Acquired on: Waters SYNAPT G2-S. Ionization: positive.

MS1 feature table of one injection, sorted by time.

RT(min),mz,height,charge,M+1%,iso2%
18.36,479.738,2.1e2,-,-,-
18.42,209.927,4.3e2,-,-,-
18.42,351.828,3.8e2,-,-,-
18.42,546.731,3.2e2,-,-,-
18.42,325.865,3.0e2,-,-,-
18.42,303.849,2.8e2,-,-,-
18.42,349.813,2.7e2,-,-,-
18.42,389.784,2.6e2,-,-,-
18.42,444.776,2.2e2,-,-,-
18.50,345.817,2.9e2,-,-,-
18.50,377.809,2.6e2,-,-,-
18.50,463.777,2.5e2,-,-,-
18.50,422.853,2.4e2,-,-,-
18.56,324.835,7.3e2,-,-,-
18.56,373.813,4.2e2,-,-,-
18.56,348.072,3.9e2,-,-,-
18.56,262.923,3.9e2,-,-,-
18.56,251.899,3.2e2,-,-,-
18.56,571.716,2.2e2,-,-,-
18.64,492.771,4.0e2,-,-,-
18.64,368.836,3.9e2,-,-,-
18.64,355.800,2.7e2,-,-,-
18.64,414.764,2.6e2,-,-,-
18.64,335.825,2.2e2,-,-,-
18.64,470.803,2.1e2,-,-,-
18.64,464.746,2.0e2,-,-,-
18.69,395.795,5.3e2,-,-,-
18.69,331.842,5.0e2,-,-,-
18.69,407.794,4.5e2,-,-,-
18.69,467.792,4.4e2,-,-,-
18.69,299.832,3.3e2,-,-,-
18.69,389.820,3.2e2,-,-,-
18.69,259.882,3.0e2,-,-,-
18.69,242.926,2.5e2,-,-,-
18.69,483.723,2.3e2,-,-,-
18.69,270.978,2.1e2,-,-,-
18.69,546.738,1.6e2,-,-,-
18.75,167.918,1.2e3,-,-,-
18.75,367.825,6.8e2,-,-,-
18.75,247.890,4.8e2,-,-,-
18.75,386.840,4.6e2,-,-,-
18.75,396.786,4.4e2,-,-,-
18.75,453.787,3.6e2,-,-,-
18.75,424.796,3.2e2,-,-,-
18.75,113.964,3.0e2,-,-,-
18.75,264.900,2.5e2,-,-,-
18.75,383.830,2.2e2,-,-,-
18.83,308.864,7.8e2,-,-,-
18.83,334.821,6.7e2,-,-,-
18.83,239.878,5.2e2,-,-,-
18.83,286.879,5.0e2,-,-,-
18.83,314.876,4.9e2,-,-,-
18.83,397.801,3.6e2,-,-,-
18.83,370.838,3.4e2,-,-,-
18.83,379.791,3.2e2,-,-,-
18.83,415.785,2.1e2,-,-,-
18.83,250.914,1.9e2,-,-,-
18.83,413.771,1.7e2,-,-,-
18.89,392.815,1.0e3,-,-,-
18.89,230.889,8.5e2,-,-,-
18.89,218.927,7.3e2,-,-,-
18.89,362.925,6.1e2,-,-,-
18.89,353.831,3.9e2,-,-,-
18.89,357.807,3.9e2,-,-,-
18.89,456.758,3.0e2,-,-,-
18.89,403.813,2.4e2,-,-,-
18.89,445.800,2.2e2,-,-,-
18.97,330.848,6.2e2,-,-,-
18.97,350.897,4.5e2,-,-,-
18.97,434.780,4.2e2,-,-,-
18.97,411.796,3.4e2,-,-,-
18.97,385.810,3.0e2,-,-,-
18.97,381.819,2.7e2,-,-,-
18.97,584.721,2.6e2,-,-,-
18.97,502.765,1.9e2,-,-,-
18.97,565.737,1.7e2,-,-,-
19.02,318.859,5.6e2,-,-,-
19.02,270.914,5.3e2,-,-,-
19.02,251.870,4.7e2,-,-,-
19.02,367.804,4.6e2,-,-,-
19.02,375.811,3.5e2,-,-,-
19.02,460.806,2.9e2,-,-,-
19.02,387.826,2.7e2,-,-,-
19.02,468.754,2.7e2,-,-,-
19.02,319.819,2.5e2,-,-,-
19.02,402.779,2.0e2,-,-,-
19.10,324.837,3.8e2,-,-,-
19.10,339.825,3.6e2,-,-,-
19.10,446.771,2.2e2,-,-,-
19.10,431.767,2.1e2,-,-,-
19.10,548.731,1.9e2,-,-,-
19.16,269.910,7.4e2,-,-,-
19.16,257.886,7.4e2,-,-,-
19.16,296.902,6.4e2,-,-,-
19.16,370.843,4.7e2,-,-,-
19.16,352.830,3.6e2,-,-,-
19.16,314.844,2.9e2,-,-,-
19.16,336.867,2.9e2,-,-,-
19.16,400.799,2.6e2,-,-,-
19.16,467.799,2.4e2,-,-,-
19.16,479.777,2.4e2,-,-,-
19.16,325.872,2.0e2,-,-,-
19.21,308.869,9.1e2,-,-,-
19.21,267.877,7.7e2,-,-,-
19.21,241.881,6.1e2,-,-,-
19.21,319.853,5.1e2,-,-,-
19.21,247.886,3.7e2,-,-,-
19.21,397.831,3.7e2,-,-,-
19.21,389.780,3.7e2,-,-,-
19.21,239.871,3.1e2,-,-,-
19.21,269.879,2.9e2,-,-,-
19.21,459.800,2.7e2,-,-,-
19.21,332.843,2.5e2,-,-,-
19.21,400.836,1.7e2,-,-,-
19.29,385.849,6.1e2,-,-,-
19.29,399.792,4.3e2,-,-,-
19.29,235.873,3.5e2,-,-,-
19.29,286.881,3.5e2,-,-,-
19.29,417.811,3.2e2,-,-,-
19.29,219.860,3.0e2,-,-,-
19.29,248.879,2.4e2,-,-,-
19.29,390.816,2.3e2,-,-,-
19.35,167.918,1.5e3,-,-,-
19.35,218.868,8.2e2,-,-,-
19.35,318.855,6.1e2,-,-,-
19.35,387.808,4.4e2,-,-,-
19.35,247.895,3.1e2,-,-,-
19.35,429.772,2.7e2,-,-,-
19.35,217.893,2.2e2,-,-,-
19.35,314.871,2.2e2,-,-,-
19.43,286.918,4.3e2,-,-,-
19.43,291.859,3.9e2,-,-,-
19.43,334.827,3.5e2,-,-,-
19.43,370.826,3.1e2,-,-,-
19.43,447.781,2.3e2,-,-,-
19.43,398.832,2.0e2,-,-,-
19.43,449.775,1.9e2,-,-,-
19.49,328.879,5.4e2,-,-,-
19.49,379.830,2.8e2,-,-,-
19.49,223.906,2.7e2,-,-,-
19.49,355.808,2.6e2,-,-,-
19.49,229.140,2.0e2,-,-,-
19.49,441.300,1.8e2,-,-,-
19.49,438.826,1.5e2,-,-,-
19.57,320.861,2.9e2,-,-,-
19.57,376.844,2.6e2,-,-,-
19.57,432.771,2.5e2,-,-,-
19.57,358.843,2.0e2,-,-,-
19.57,299.837,1.8e2,-,-,-
19.62,191.938,1.3e3,-,-,-
19.62,365.106,5.5e2,-,-,-
19.62,257.146,4.9e2,-,-,-
19.62,246.889,4.5e2,-,-,-
19.62,424.788,4.4e2,-,-,-
19.62,234.900,4.0e2,-,-,-
19.62,408.824,3.7e2,-,-,-
19.62,350.827,3.0e2,-,-,-
19.62,276.890,2.4e2,-,-,-
19.68,230.888,5.5e2,-,-,-
19.68,470.800,4.9e2,-,-,-
19.68,281.862,4.8e2,-,-,-
19.68,401.774,3.8e2,-,-,-
19.68,487.765,3.3e2,-,-,-
19.68,424.896,3.0e2,-,-,-
19.68,166.958,2.4e2,-,-,-
19.68,168.926,2.1e2,-,-,-
19.68,329.878,2.1e2,-,-,-
19.68,337.836,2.0e2,-,-,-
19.68,419.816,1.6e2,-,-,-
19.68,371.832,1.6e2,-,-,-
19.76,345.849,5.2e2,-,-,-
19.76,318.860,5.2e2,-,-,-
19.76,251.899,4.1e2,-,-,-
19.76,331.847,4.0e2,-,-,-
19.76,437.821,3.9e2,-,-,-
19.76,302.888,3.7e2,-,-,-
19.76,409.812,3.5e2,-,-,-
19.76,457.766,3.1e2,-,-,-
19.76,314.848,2.4e2,-,-,-
19.76,484.726,1.8e2,-,-,-
19.82,339.830,7.0e2,-,-,-
19.82,269.907,7.0e2,-,-,-
19.82,392.823,5.0e2,-,-,-
19.82,297.832,4.3e2,-,-,-
19.82,407.813,4.0e2,-,-,-
19.82,362.928,4.0e2,-,-,-
19.82,248.883,3.9e2,-,-,-
19.82,178.909,3.0e2,-,-,-
19.82,393.824,3.0e2,-,-,-
19.82,302.852,2.9e2,-,-,-
19.82,304.893,2.8e2,-,-,-
19.82,401.814,2.8e2,-,-,-
19.82,389.820,2.5e2,-,-,-
19.82,503.748,2.2e2,-,-,-
19.82,421.821,2.0e2,-,-,-
19.82,468.752,1.9e2,-,-,-
19.82,519.737,1.6e2,-,-,-
19.89,414.268,8.6e2,-,-,-
19.89,301.843,7.2e2,-,-,-
19.89,310.868,4.2e2,-,-,-
